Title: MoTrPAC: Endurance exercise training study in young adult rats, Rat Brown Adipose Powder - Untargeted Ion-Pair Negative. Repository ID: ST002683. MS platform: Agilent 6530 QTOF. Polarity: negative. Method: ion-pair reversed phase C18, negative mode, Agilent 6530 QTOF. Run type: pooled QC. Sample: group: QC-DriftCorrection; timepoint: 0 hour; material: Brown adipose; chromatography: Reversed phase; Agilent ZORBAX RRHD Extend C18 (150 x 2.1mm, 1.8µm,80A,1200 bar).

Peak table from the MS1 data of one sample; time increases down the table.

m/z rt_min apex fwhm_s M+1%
299.006 4.05 8.4e3 26 -
347.946 4.05 4.8e3 25 -
267.935 4.05 4.7e3 26 -
598.959 4.05 2.3e3 23 -
390.859 4.05 2.2e3 18 -
234.976 4.06 1.2e4 28 -
216.854 4.06 4.8e3 30 -
189.957 4.06 3.5e3 27 -
232.869 4.06 3.3e3 25 -
59.015 4.06 2.3e3 25 -
289.882 4.08 2.3e3 25 -
982.995 4.10 7.2e3 5 -
965.999 4.10 6.7e3 4 -
400.980 4.10 2.5e3 22 -
118.926 4.11 2.8e3 28 -
455.995 4.11 2.2e3 24 -
392.965 4.13 5.7e3 25 -
236.972 4.13 5.6e3 26 -
556.970 4.15 3.6e3 23 -
574.950 4.15 2.5e3 24 -
318.975 4.16 2.6e3 27 -
474.968 4.18 5.6e3 24 -
574.943 4.18 2.8e3 27 -
141.017 4.20 9.8e3 24 -
398.982 4.20 5.8e3 26 -
511.953 4.20 3.6e3 27 -
434.951 4.20 3.4e3 24 -
605.911 4.20 2.4e3 18 -
558.967 4.20 2.4e3 11 -
431.943 4.20 2.3e3 24 -
353.962 4.20 2.3e3 22 -
447.922 4.21 4.2e3 25 -
394.961 4.21 2.4e3 24 -
282.085 4.25 2.5e3 8 -
124.008 4.26 3.1e3 15 -
199.851 4.26 2.6e3 31 -
132.030 4.30 1.1e4 7 -
317.980 4.31 6.3e3 6 -
231.956 4.31 5.7e3 6 -
303.015 4.31 5.3e3 8 -
442.069 4.31 2.8e3 6 -
458.034 4.31 2.7e3 6 -
318.984 4.31 2.7e3 5 -
309.032 4.31 2.3e3 6 -
287.050 4.33 9.6e3 6 11
436.052 4.33 6.4e3 5 -
320.988 4.33 4.6e3 6 31
115.921 4.33 3.2e3 5 -
473.000 4.33 2.7e3 6 -
143.976 4.33 2.3e3 5 -
480.017 4.33 2.2e3 7 -
200.973 4.35 2.4e3 10 -
229.998 4.36 3.4e3 13 -
266.946 4.40 9.6e3 7 -
165.006 4.41 9.9e3 10 -
335.050 4.41 6.0e3 7 -
197.032 4.43 8.2e3 9 -
462.968 4.43 2.3e3 5 -
166.012 4.43 2.2e3 7 -
364.967 4.45 2.7e3 8 -
365.135 4.49 4.3e3 9 -
381.009 4.49 4.0e3 14 -
413.986 4.53 2.2e3 15 -
456.996 4.54 2.8e3 15 -
416.979 4.54 2.6e3 14 -
492.948 4.54 2.6e3 24 -
556.971 4.56 3.2e3 16 -
316.979 4.58 4.7e3 15 -
474.968 4.58 4.3e3 16 -
423.000 4.58 2.8e3 15 -
598.958 4.58 2.3e3 52 -
455.994 4.58 2.2e3 15 -
511.952 4.59 4.5e3 14 -
374.993 4.59 4.0e3 76 -
498.984 4.59 2.8e3 14 -
687.910 4.59 2.3e3 9 -
463.011 4.59 2.2e3 15 -
398.982 4.61 4.4e3 17 -
480.984 4.61 3.3e3 16 -
574.951 4.61 2.4e3 24 -
531.920 4.61 2.2e3 11 -
576.939 4.61 2.2e3 16 -
582.009 4.66 2.5e3 7 -
552.975 4.66 2.4e3 11 -
442.084 4.68 1.1e4 6 26
322.061 4.68 1.1e4 9 -
246.075 4.68 9.6e3 8 17
500.002 4.68 6.7e3 5 -
422.037 4.68 4.9e3 9 31
445.091 4.68 4.9e3 7 37
509.122 4.68 4.2e3 8 33
372.993 4.68 4.1e3 8 -
394.945 4.68 4.1e3 5 -
280.013 4.68 3.5e3 9 -
360.164 4.68 3.5e3 5 -
501.026 4.68 3.1e3 10 -
337.928 4.68 3.0e3 9 -
173.102 4.68 2.7e3 6 -
609.099 4.68 2.5e3 7 55
617.970 4.68 2.3e3 9 -
614.181 4.68 2.3e3 5 -
346.055 4.68 2.2e3 8 -
351.133 4.69 1.2e4 5 20
337.026 4.69 9.3e3 8 35
340.034 4.69 7.0e3 8 -
404.065 4.69 6.9e3 11 20
427.119 4.69 6.8e3 6 19
103.921 4.69 4.2e3 7 -
419.030 4.69 3.9e3 8 44
527.096 4.69 3.6e3 6 33
504.040 4.69 3.5e3 10 45
173.962 4.69 3.4e3 6 -
498.021 4.69 3.3e3 10 -
451.113 4.69 3.2e3 5 -
532.178 4.69 3.0e3 5 -
486.067 4.69 3.0e3 11 -
485.035 4.69 2.9e3 6 -
436.149 4.69 2.6e3 6 -
585.010 4.69 2.6e3 7 -
524.088 4.69 2.5e3 5 -
328.078 4.69 2.3e3 9 -
482.991 4.69 2.3e3 12 -
582.018 4.69 2.2e3 9 -
580.026 4.71 2.6e3 10 -
342.031 4.71 2.6e3 9 -
603.079 4.71 2.2e3 6 -
124.008 4.73 3.5e3 9 -
586.041 4.73 2.5e3 8 -
480.050 4.73 2.2e3 9 -
61.990 4.74 2.6e3 9 -
470.976 4.74 2.3e3 12 -
232.870 4.84 3.5e3 15 -
159.940 4.84 2.8e3 31 -
368.924 4.84 2.6e3 43 -
267.935 4.86 5.6e3 78 -
412.934 4.86 2.8e3 42 -
574.948 4.88 2.8e3 45 -
492.943 4.88 2.2e3 19 -
141.017 4.89 8.7e3 60 -
236.972 4.89 5.2e3 44 -
449.918 4.89 2.7e3 38 -
392.965 4.93 4.5e3 45 -
435.965 4.93 3.1e3 39 -
365.920 4.94 8.6e3 55 -
645.088 4.94 6.1e3 11 20
383.114 4.94 4.6e3 10 -
611.926 4.94 2.3e3 48 -
569.103 4.96 1.1e4 11 23
997.189 4.96 3.7e3 9 46
657.945 4.96 2.6e3 13 -
975.207 4.98 7.6e3 7 37
603.040 4.98 3.4e3 10 -
627.017 4.98 3.1e3 13 34
585.072 4.98 2.3e3 11 -
447.922 4.99 5.2e3 48 31
660.055 4.99 3.4e3 9 -
529.925 5.01 4.3e3 48 -
118.925 5.03 4.0e3 48 -
429.950 5.06 4.0e3 50 -
434.952 5.06 2.7e3 41 -
504.934 5.09 2.7e3 13 -
347.947 5.11 4.4e3 53 -
516.956 5.11 3.5e3 38 -
340.994 5.11 2.8e3 20 -
216.854 5.13 4.2e3 70 -
462.925 5.14 2.5e3 74 -
463.023 5.14 2.4e3 8 -
318.975 5.14 2.2e3 27 -
517.141 5.16 2.7e3 7 -
447.061 5.18 3.4e3 15 36
525.004 5.18 2.4e3 8 -
586.937 5.18 2.2e3 34 -
249.979 5.19 7.2e3 76 -
413.984 5.19 2.2e3 58 -
415.979 5.23 2.2e3 51 -
234.976 5.24 1.2e4 66 -
299.006 5.24 6.3e3 68 -
543.021 5.28 4.6e3 10 28
560.993 5.28 3.5e3 11 -
410.939 5.28 2.8e3 43 -
467.035 5.29 9.7e3 8 -
544.979 5.29 8.7e3 9 33
891.113 5.29 7.0e3 6 43
189.957 5.29 4.2e3 56 -
557.985 5.29 3.9e3 8 -
913.096 5.29 3.2e3 6 -
566.961 5.29 2.9e3 11 -
625.024 5.29 2.4e3 9 -
367.916 5.31 3.9e3 49 -
549.038 5.31 3.2e3 10 -
579.970 5.31 2.6e3 12 59
558.983 5.31 2.3e3 4 -
605.911 5.33 2.7e3 51 -
679.194 5.34 9.3e3 7 30
124.008 5.34 2.5e3 15 -
432.984 5.38 4.8e3 5 -
491.047 5.38 2.6e3 4 -
472.977 5.38 2.4e3 5 -
491.964 5.38 2.3e3 50 -
415.063 5.39 4.8e3 6 -
667.126 5.39 2.8e3 4 -
445.991 5.39 2.4e3 4 -
388.979 5.39 2.4e3 5 -
497.064 5.39 2.4e3 4 -
293.017 5.43 3.5e3 7 -
135.030 5.44 8.7e3 7 -
375.021 5.44 3.8e3 6 -
293.047 5.44 3.4e3 4 -
250.973 5.44 3.4e3 7 -
195.051 5.44 3.1e3 7 -
247.964 5.44 3.0e3 7 -
353.963 5.44 2.5e3 47 -
241.012 5.46 3.4e3 6 -
841.247 5.53 5.8e3 10 -
544.147 5.53 4.1e3 7 -
546.162 5.53 2.8e3 5 -
159.940 5.53 2.4e3 24 -
422.932 5.54 5.6e3 39 -
453.010 5.54 4.1e3 5 -
549.973 5.54 2.2e3 6 -
355.042 5.56 1.2e4 6 11
843.112 5.56 1.2e4 4 -
599.995 5.56 9.5e3 5 24
388.979 5.56 8.2e3 6 -
445.993 5.56 7.5e3 5 -
431.030 5.56 6.1e3 6 -
560.178 5.56 5.7e3 11 33
371.007 5.56 5.7e3 7 -
467.974 5.56 5.5e3 5 -
645.052 5.56 4.9e3 4 -
385.971 5.56 4.9e3 5 -
403.982 5.56 4.1e3 6 -
390.974 5.56 3.9e3 4 -
621.977 5.56 3.8e3 5 38
558.163 5.56 3.7e3 7 38
437.045 5.56 3.2e3 7 -
668.991 5.56 2.8e3 5 -
651.069 5.56 2.5e3 5 -
603.004 5.56 2.4e3 5 -
470.985 5.56 2.3e3 6 -
263.994 5.56 2.3e3 27 -
473.001 5.58 6.3e3 5 -
102.976 5.58 5.4e3 8 -
386.980 5.58 4.6e3 6 -
576.173 5.58 3.1e3 7 -
442.072 5.58 3.0e3 5 -
504.936 5.58 2.9e3 40 -
362.292 5.58 2.8e3 4 -
543.960 5.58 2.5e3 4 -
561.928 5.58 2.4e3 6 -
355.961 5.58 2.3e3 4 -
433.177 5.59 3.5e3 5 -
214.989 5.59 3.3e3 6 -
465.065 5.59 2.4e3 6 -
258.980 5.59 2.3e3 4 -
390.981 5.61 4.9e3 5 -
517.975 5.61 3.2e3 6 -
469.036 5.61 2.3e3 6 -
201.958 5.61 2.2e3 13 -
232.976 5.63 4.2e3 26 -
146.046 5.63 2.5e3 9 -
363.922 5.63 2.3e3 37 -
317.969 5.64 4.4e3 10 -
100.934 5.64 4.2e3 12 -
479.913 5.64 2.6e3 17 -
518.885 5.64 2.2e3 7 -
417.948 5.66 1.1e4 7 21
132.924 5.66 7.9e3 13 -
303.953 5.66 7.5e3 14 30
342.925 5.66 3.8e3 5 -
370.953 5.66 2.8e3 10 -
424.927 5.66 2.7e3 9 -
575.937 5.66 2.7e3 11 -
288.950 5.66 2.3e3 14 -
112.989 5.68 9.3e3 6 -
449.974 5.68 9.0e3 7 30
595.939 5.68 8.9e3 7 32
363.974 5.68 6.8e3 11 25
135.030 5.68 5.7e3 10 -
399.940 5.68 5.3e3 8 -
175.025 5.68 5.0e3 7 -
308.987 5.68 4.6e3 6 -
593.948 5.68 4.1e3 8 -
384.974 5.68 4.0e3 7 -
365.036 5.68 3.9e3 6 -
324.094 5.68 2.9e3 5 -
444.994 5.68 2.9e3 6 -
202.929 5.68 2.9e3 8 -
521.961 5.68 2.8e3 9 -
648.200 5.68 2.7e3 6 -
433.964 5.68 2.5e3 7 -
270.979 5.68 2.5e3 10 -
181.012 5.68 2.4e3 11 -
115.004 5.68 2.4e3 8 -
85.030 5.68 2.3e3 8 -
99.009 5.69 1.0e4 8 -
380.030 5.69 8.5e3 6 25
369.008 5.69 6.0e3 6 -
525.044 5.69 4.8e3 6 -
57.036 5.69 4.5e3 7 -
111.009 5.69 4.2e3 7 -
499.952 5.69 3.3e3 8 -
451.009 5.69 2.8e3 7 -
251.018 5.69 2.8e3 6 -
273.943 5.69 2.7e3 7 -
509.035 5.69 2.6e3 4 -
286.950 5.69 2.6e3 8 -
413.004 5.69 2.5e3 10 -
523.032 5.69 2.5e3 5 -
496.026 5.71 1.0e4 7 18
141.017 5.71 8.0e3 11 -
689.017 5.71 5.6e3 5 -
475.010 5.71 5.3e3 7 -
589.107 5.71 4.5e3 5 -
593.032 5.71 4.1e3 6 -
145.014 5.71 4.0e3 8 -
399.029 5.71 3.9e3 8 -
481.948 5.71 3.9e3 11 -
330.999 5.71 3.8e3 10 -
402.946 5.71 3.6e3 8 -
366.017 5.71 3.6e3 6 -
575.021 5.71 3.5e3 6 -
117.929 5.71 3.5e3 9 -
462.033 5.71 3.4e3 4 -
397.032 5.71 3.0e3 6 -
124.007 5.71 2.9e3 8 -
255.011 5.71 2.3e3 9 -
479.953 5.71 2.2e3 7 -
382.031 5.73 1.2e4 8 15
130.945 5.73 8.8e3 20 -
302.067 5.73 4.3e3 7 -
349.014 5.73 3.5e3 7 -
445.979 5.73 3.3e3 10 -
669.016 5.73 2.9e3 6 -
352.980 5.73 2.7e3 9 -
312.095 5.73 2.6e3 7 -
304.066 5.73 2.3e3 6 -
434.989 5.73 2.3e3 10 -
516.009 5.73 2.2e3 4 -
115.921 5.74 4.1e3 12 -
521.046 5.74 3.4e3 8 41
554.983 5.74 2.2e3 10 -
471.105 5.76 2.6e3 8 -
529.925 5.78 2.3e3 6 -
447.922 5.79 2.2e3 7 -
982.995 5.81 1.0e4 3 -
1023.977 5.81 6.5e3 6 -
365.920 5.81 4.6e3 10 26
251.974 5.81 3.9e3 11 -
263.994 5.83 2.6e3 12 -
234.977 5.86 6.2e3 9 -
119.036 5.86 3.5e3 5 -
236.972 5.86 3.5e3 11 -
321.964 5.86 2.2e3 14 -
228.946 5.88 2.6e3 9 -
102.977 5.89 8.4e3 6 -
308.099 5.89 7.8e3 7 16
500.126 5.89 3.1e3 4 -
134.895 5.89 2.4e3 6 -
465.970 5.91 9.5e3 4 -
554.149 5.91 6.7e3 4 -
437.071 5.91 5.3e3 4 -
483.979 5.91 3.9e3 4 -
185.014 5.91 3.4e3 5 -
591.178 5.91 3.2e3 4 -
343.021 5.93 9.2e3 5 -
209.031 5.93 9.0e3 9 12
129.020 5.93 7.4e3 9 -
87.010 5.93 7.3e3 5 -
462.980 5.93 4.5e3 3 -
406.076 5.93 4.0e3 4 -
401.058 5.93 3.8e3 6 -
378.109 5.93 2.8e3 4 -
383.048 5.93 2.7e3 9 -
560.956 5.93 2.7e3 4 -
772.876 5.93 2.6e3 4 -
674.896 5.93 2.5e3 3 -
419.068 5.93 2.3e3 4 -
163.026 5.93 2.2e3 5 -
582.069 5.94 1.2e4 5 -
147.031 5.94 1.2e4 5 7
888.631 5.94 1.0e4 3 -
680.045 5.94 7.4e3 5 13
790.653 5.94 5.3e3 4 -
759.724 5.94 5.1e3 4 -
737.741 5.94 4.5e3 3 -
396.002 5.94 3.8e3 5 -
857.701 5.94 3.8e3 5 -
296.009 5.94 3.1e3 4 -
314.019 5.94 2.5e3 4 -
428.849 5.96 7.5e3 11 -
586.855 5.96 5.3e3 5 -
101.026 5.96 4.5e3 4 -
544.798 5.96 4.4e3 6 -
642.774 5.96 3.2e3 5 -
635.773 5.96 2.9e3 4 -
546.794 5.96 2.6e3 5 -
285.023 5.96 2.5e3 3 -
288.998 5.96 2.5e3 5 -
196.952 5.96 2.3e3 7 -
